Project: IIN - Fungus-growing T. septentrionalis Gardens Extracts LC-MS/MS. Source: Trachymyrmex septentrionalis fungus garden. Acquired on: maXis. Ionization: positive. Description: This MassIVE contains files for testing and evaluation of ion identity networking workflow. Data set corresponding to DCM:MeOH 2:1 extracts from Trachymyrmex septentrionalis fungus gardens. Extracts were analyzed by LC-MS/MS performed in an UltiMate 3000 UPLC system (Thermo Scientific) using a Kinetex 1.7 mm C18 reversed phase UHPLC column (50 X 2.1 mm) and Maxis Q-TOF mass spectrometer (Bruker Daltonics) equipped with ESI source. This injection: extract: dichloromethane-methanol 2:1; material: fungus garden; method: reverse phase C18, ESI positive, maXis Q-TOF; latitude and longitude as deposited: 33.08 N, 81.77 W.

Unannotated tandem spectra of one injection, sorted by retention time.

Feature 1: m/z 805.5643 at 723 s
101.0722:999 146.9841:568 337.3071:139 440.2115:114 537.0670:126 598.4865:168 602.5061:124 659.2430:104 741.2537:110 802.5177:224 802.5720:158 803.0915:135 803.5650:104 803.6143:122

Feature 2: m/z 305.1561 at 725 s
159.0066:45 160.9843:29 196.0764:36 247.1314:41 289.1394:33 303.1429:114 303.1941:39 305.1558:999

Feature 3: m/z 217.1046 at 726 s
98.9618:59 148.1135:101 159.0946:33 217.1031:999

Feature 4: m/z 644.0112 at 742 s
188.8699:876 205.8622:897 265.9116:734 282.2834:724 285.8812:989 307.8494:724 417.1965:815 435.0936:724 462.6674:856 492.1999:999 503.1677:846 516.5165:795 521.0151:876 563.8344:948

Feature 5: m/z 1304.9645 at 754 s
230.8934:61 683.9609:224 684.9471:55 685.9381:121 701.9624:999 702.9700:183 703.9729:279 704.9884:75 711.9576:414 712.0493:77 713.9600:165 822.1799:56 1211.9834:53 1304.9731:409

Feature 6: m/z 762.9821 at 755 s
246.8667:118 382.8146:107 502.0080:125 540.0076:268 575.9230:97 602.0296:594 677.9604:999 678.9609:187 695.9778:462 696.9713:113 701.9408:104 705.9971:158 721.9564:591 739.9696:245

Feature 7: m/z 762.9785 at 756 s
517.9997:65 540.0026:200 541.0010:75 602.0222:340 622.0478:66 675.9655:122 677.9686:999 678.9755:128 683.9567:84 695.9664:211 696.9680:91 721.9534:587 722.9574:239 739.9695:209

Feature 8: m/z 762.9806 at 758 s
476.0048:133 502.0088:111 539.9996:385 582.0126:96 602.0162:418 603.0469:102 675.9684:184 677.9662:999 678.9529:137 695.9725:569 719.9613:113 721.9539:906 722.9727:168 739.9564:246

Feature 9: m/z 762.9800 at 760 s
502.0023:123 522.1920:129 540.0105:276 582.0226:166 602.0238:414 622.0200:269 637.9453:186 675.9623:203 677.9670:871 678.9786:249 693.9990:148 695.9708:416 721.9532:999 739.9599:513

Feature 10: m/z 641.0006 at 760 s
202.8970:194 227.9486:232 301.8200:277 316.7924:315 327.9736:229 363.9303:210 392.7763:255 412.9571:220 482.7454:226 571.0029:226 575.3254:220 602.0311:999 619.9671:223 641.0054:528

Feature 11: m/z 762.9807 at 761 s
494.1930:82 538.4770:89 540.0079:114 602.0282:177 611.9488:80 677.9633:999 678.9637:175 693.9547:84 695.9797:447 696.9678:142 705.9760:121 721.9487:568 722.9617:144 739.9572:246

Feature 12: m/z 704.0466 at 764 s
186.8925:159 254.0062:130 254.9359:121 392.7430:122 504.1434:116 542.0259:124 563.0871:159 602.0140:116 622.0434:187 641.9822:122 644.0143:999 644.2130:127 648.5995:150 685.9664:119

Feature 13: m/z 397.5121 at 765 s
113.9611:83 115.9589:999 133.9716:286 229.9171:89 248.9824:104 269.9323:93 277.9685:95 288.9445:101 295.9414:75 298.9745:127 312.9822:99 318.9777:183 373.9655:97 395.9646:77

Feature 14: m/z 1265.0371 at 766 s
230.8943:59 395.1446:69 469.1676:52 622.0320:97 623.0374:94 643.9630:137 644.0156:999 645.0125:140 683.5511:57 706.9741:65 714.6959:77 836.1282:72 898.0806:57 1168.4828:70

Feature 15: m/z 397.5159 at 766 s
113.9649:258 115.9594:999 131.9720:83 133.9726:186 229.9227:94 269.9388:94 277.9715:86 286.9711:81 307.9734:172 318.9744:117 333.9524:99 337.9890:77 338.9941:97 373.9642:135

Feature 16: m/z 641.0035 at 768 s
266.9119:303 380.7609:161 442.7587:172 485.0662:184 490.6943:184 518.0005:205 545.6815:164 560.3489:220 561.7296:164 583.0219:306 597.1347:280 602.0229:999 602.5289:178 641.0087:336

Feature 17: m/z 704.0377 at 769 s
292.9097:113 376.7736:82 393.9713:84 399.1656:82 426.7541:102 572.6176:106 582.0187:82 602.0159:126 617.1169:153 644.0096:999 655.9788:93 656.5658:87 679.9758:113 685.9946:126

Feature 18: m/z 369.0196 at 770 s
97.9728:999 167.0177:766 173.8677:861 188.9521:603 214.9211:568 216.8418:982 247.9306:758 248.8635:629 249.8597:586 270.9700:973 309.9875:749 324.9541:655 329.1574:680 332.9244:775

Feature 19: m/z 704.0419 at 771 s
345.8232:127 362.9010:110 394.8207:171 445.7778:110 479.9843:135 495.2875:115 504.6765:96 602.0205:195 620.6990:124 622.0530:107 623.0202:134 643.9255:96 644.0116:999 645.0203:181

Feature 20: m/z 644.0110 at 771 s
214.9107:77 344.8438:116 481.7307:71 511.0063:84 542.0212:78 557.0870:93 570.9219:109 582.0153:139 602.0184:646 603.0197:157 617.9263:79 617.9687:156 622.0211:302 644.0125:999

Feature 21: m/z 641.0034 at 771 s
266.9124:104 302.0675:111 423.7263:102 451.7866:127 474.9117:128 538.5596:118 564.9969:125 582.0039:161 602.0218:999 602.9708:150 603.0190:178 603.0804:108 622.0270:246 640.9996:345

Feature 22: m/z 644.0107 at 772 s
214.9112:67 296.7767:63 299.9784:67 320.9290:85 352.7448:72 477.9797:77 480.3293:65 511.7308:64 527.0316:65 582.0197:143 602.0235:470 603.0319:68 639.9858:80 644.0091:999

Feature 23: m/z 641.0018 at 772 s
186.0007:208 269.9725:116 353.8885:206 371.9640:149 464.6882:97 562.0001:152 582.0276:127 583.0101:219 602.0114:999 602.1030:143 603.0243:213 604.0152:108 608.3492:132 631.0113:217

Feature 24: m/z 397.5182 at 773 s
113.9631:573 115.9582:999 133.9708:418 170.9661:342 171.9558:263 229.9225:622 247.9318:235 269.9364:232 285.9512:228 296.9395:251 307.9760:245 308.9740:279 311.9493:404 331.9579:288

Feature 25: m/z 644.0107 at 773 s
167.9950:113 354.9599:97 396.9690:99 417.9123:109 445.7064:142 538.7284:99 541.0171:104 562.0183:111 582.0020:196 597.9250:104 602.0153:394 623.0270:107 638.9731:120 644.0087:999

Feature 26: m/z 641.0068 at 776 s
196.0273:240 200.0389:324 227.8780:253 372.8003:185 434.7240:153 531.6609:171 550.8495:271 557.0223:200 584.3461:221 602.0210:999 602.0656:293 603.0411:372 619.6350:187 641.0129:306

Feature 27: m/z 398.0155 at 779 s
115.9453:634 115.9754:999 116.9799:242 125.9795:210 133.9528:497 133.9814:296 157.9923:210 180.9406:204 205.9965:206 247.9050:298 290.9637:208 308.0107:208 313.9049:317 313.9951:293

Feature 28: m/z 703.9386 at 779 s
330.9148:42 412.7364:39 587.6934:42 602.0060:53 607.2953:48 620.9294:41 622.0155:43 642.0182:48 643.9580:130 644.0179:999 645.0160:186 649.4863:61 685.9261:52 689.0525:42

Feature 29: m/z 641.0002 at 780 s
123.9957:107 326.9141:109 371.9601:169 379.8137:107 431.7159:124 456.9854:95 476.7811:124 517.9971:239 518.7350:112 535.8014:92 544.8880:109 602.0159:999 603.0262:99 640.9959:238

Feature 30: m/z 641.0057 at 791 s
319.9910:209 444.7251:217 518.0036:132 540.0178:180 541.9914:111 550.7240:154 560.7859:199 602.0215:999 602.1202:456 603.0525:109 604.0250:257 606.6294:127 619.9666:148 622.0024:143

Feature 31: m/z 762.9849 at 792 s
139.0406:187 206.9664:226 415.9698:256 477.9817:320 540.0039:368 602.0266:362 617.9366:200 622.0306:243 677.9681:999 695.9080:190 695.9675:545 705.9799:247 721.9526:933 739.9702:305

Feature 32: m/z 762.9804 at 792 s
393.9602:101 476.0111:99 502.0085:101 602.0303:223 657.7639:104 675.9516:138 677.9679:999 678.9712:202 695.9703:367 697.9967:191 721.9512:641 722.9729:167 739.9731:177 740.9976:98

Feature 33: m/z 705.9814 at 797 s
269.9451:121 311.1269:135 318.7930:109 420.9994:109 451.8548:128 456.9834:102 582.0009:129 602.0164:643 602.0593:203 622.0276:123 622.0610:164 644.0199:999 645.0349:104 705.9827:594

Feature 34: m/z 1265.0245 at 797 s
180.0590:87 453.7559:164 463.0069:99 568.5508:101 598.0374:126 623.0132:104 627.8473:85 644.0112:999 644.8976:123 645.0273:162 880.7073:89 1064.4596:87 1098.7489:141 1176.6956:102

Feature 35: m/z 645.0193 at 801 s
375.8530:209 529.6713:242 556.6854:201 581.1240:115 590.6354:164 602.0287:212 602.0721:164 639.9581:209 645.0103:999

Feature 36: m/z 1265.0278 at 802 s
480.7049:102 576.8690:120 589.5413:90 621.8807:88 622.0635:81 643.8489:118 644.0267:999 646.0245:155 713.9815:81 877.7176:90 893.2529:161 1022.0559:95 1141.7382:131 1189.7576:95

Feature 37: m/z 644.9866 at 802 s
290.9670:999 310.9783:861 327.7188:586 358.8447:942 399.8868:425 427.9413:942 496.8335:712 503.1240:701 517.9096:804 563.0703:574 599.5321:850 600.1835:310

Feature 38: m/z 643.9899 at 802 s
209.9527:254 334.9243:348 439.6859:339 450.7441:285 486.7234:245 520.0059:321 538.0296:379 542.0316:383 601.9280:557 601.9663:807 602.0299:500 602.0743:999 603.0626:330 641.0334:263

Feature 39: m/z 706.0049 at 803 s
352.0187:116 455.9683:115 484.9799:148 492.6849:151 517.9900:159 548.6603:139 571.8379:179 582.0256:235 602.0112:506 622.8775:120 643.9374:142 643.9905:999 644.9893:220 659.9628:115

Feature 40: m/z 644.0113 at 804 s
128.8897:72 158.9682:66 455.9871:110 518.0204:61 518.0788:68 520.0147:58 522.0423:73 561.9568:86 562.0261:55 563.6255:86 597.9688:68 602.0221:310 619.9624:97 644.0096:999

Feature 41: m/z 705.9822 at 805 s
133.0526:103 310.9305:83 347.0026:129 357.1729:95 447.9484:106 451.9177:93 517.9635:139 519.9437:87 582.0752:118 602.0315:600 639.9774:83 644.0014:381 645.0168:214 705.9792:999

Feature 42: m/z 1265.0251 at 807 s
491.1731:55 494.8983:74 523.7334:52 560.7901:52 581.6779:49 622.0152:133 643.0353:53 644.0161:999 645.0317:115 645.0710:60 646.0141:152 832.0596:46 1078.2190:51 1092.4091:52

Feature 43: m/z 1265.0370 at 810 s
333.8497:87 424.6922:130 580.8177:72 584.5441:97 614.3480:108 618.9785:69 622.0339:98 644.0129:999 644.1896:99 645.0203:177 646.0234:81 695.9377:108 874.7211:130 885.8274:71

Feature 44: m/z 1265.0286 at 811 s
351.9180:156 622.0346:88 624.4755:93 628.7505:68 643.9477:90 644.0052:999 644.0671:206 645.0248:214 646.0197:297 692.6290:104 831.4672:60 969.4181:56 1168.1355:59 1218.9021:163

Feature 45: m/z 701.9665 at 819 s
364.7881:53 402.7733:84 511.0463:114 520.0183:120 544.0187:79 586.0982:79 594.6924:43 602.0205:404 602.0644:96 635.0522:77 644.0073:999 645.0257:74 646.0117:82 648.8790:59

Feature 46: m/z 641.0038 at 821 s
330.9925:83 454.1624:58 455.9971:70 493.7733:69 518.0217:77 520.6438:108 537.9947:102 538.9991:63 601.9138:99 602.0215:999 602.0987:61 603.0343:151 622.0098:85 641.0093:255

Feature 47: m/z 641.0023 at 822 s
324.1491:103 384.8326:107 443.2967:155 455.9856:87 475.4623:86 513.1993:130 527.7109:92 561.9879:104 566.1135:86 582.0105:167 602.0237:999 602.1443:86 619.7797:91 630.9983:112

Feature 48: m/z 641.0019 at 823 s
239.0219:104 438.8119:104 456.8007:126 493.8475:101 494.8978:163 518.0115:121 539.0146:155 582.0130:463 601.9446:223 602.0188:999 603.0079:170 619.9594:183 628.0554:174 632.0283:210

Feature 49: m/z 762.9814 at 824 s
468.8967:163 517.9911:152 540.0121:152 602.0087:274 622.0261:208 645.0204:151 675.9733:303 677.9585:999 695.9735:338 696.9812:167 705.9865:242 721.9517:545 722.9559:149 739.9648:329

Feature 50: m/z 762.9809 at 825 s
140.0660:251 353.9972:127 555.9377:112 602.0244:341 622.0388:145 640.8689:138 645.0223:123 677.9603:999 678.9661:354 695.9780:541 696.9643:147 721.9589:417 730.5569:129 739.9509:332

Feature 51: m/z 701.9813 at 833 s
368.0241:139 516.6286:102 517.9980:100 518.0347:98 561.9973:147 585.7095:143 602.0227:276 628.0544:154 633.0021:174 638.0079:123 644.0084:999 644.9703:158 646.0314:94 694.9280:129

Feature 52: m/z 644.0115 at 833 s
123.9958:117 147.0051:123 276.9776:181 298.8643:117 312.9445:127 339.9097:152 371.9744:121 400.7668:117 582.0215:152 602.0182:999 603.0159:144 619.9542:244 622.0309:132 644.0061:987

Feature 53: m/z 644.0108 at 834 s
182.9509:103 232.9251:121 280.9787:144 393.9635:158 420.8432:94 494.8555:99 500.0119:101 539.9969:101 582.0076:123 602.0176:666 605.0523:114 619.9689:99 640.9958:126 644.0042:999

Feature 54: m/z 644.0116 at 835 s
126.9953:55 308.9983:64 345.9503:64 373.1034:61 478.9658:52 489.9439:56 520.0170:52 539.8635:52 539.9989:74 541.0031:58 582.0416:59 602.0291:532 603.0403:72 644.0119:999

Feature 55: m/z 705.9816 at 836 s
150.9796:145 414.8480:244 484.2139:155 562.0049:199 602.0157:999 603.0347:181 619.9167:159 639.9769:183 644.0059:904 644.0567:203 645.0125:389 645.0495:248 685.9735:165 705.9846:716
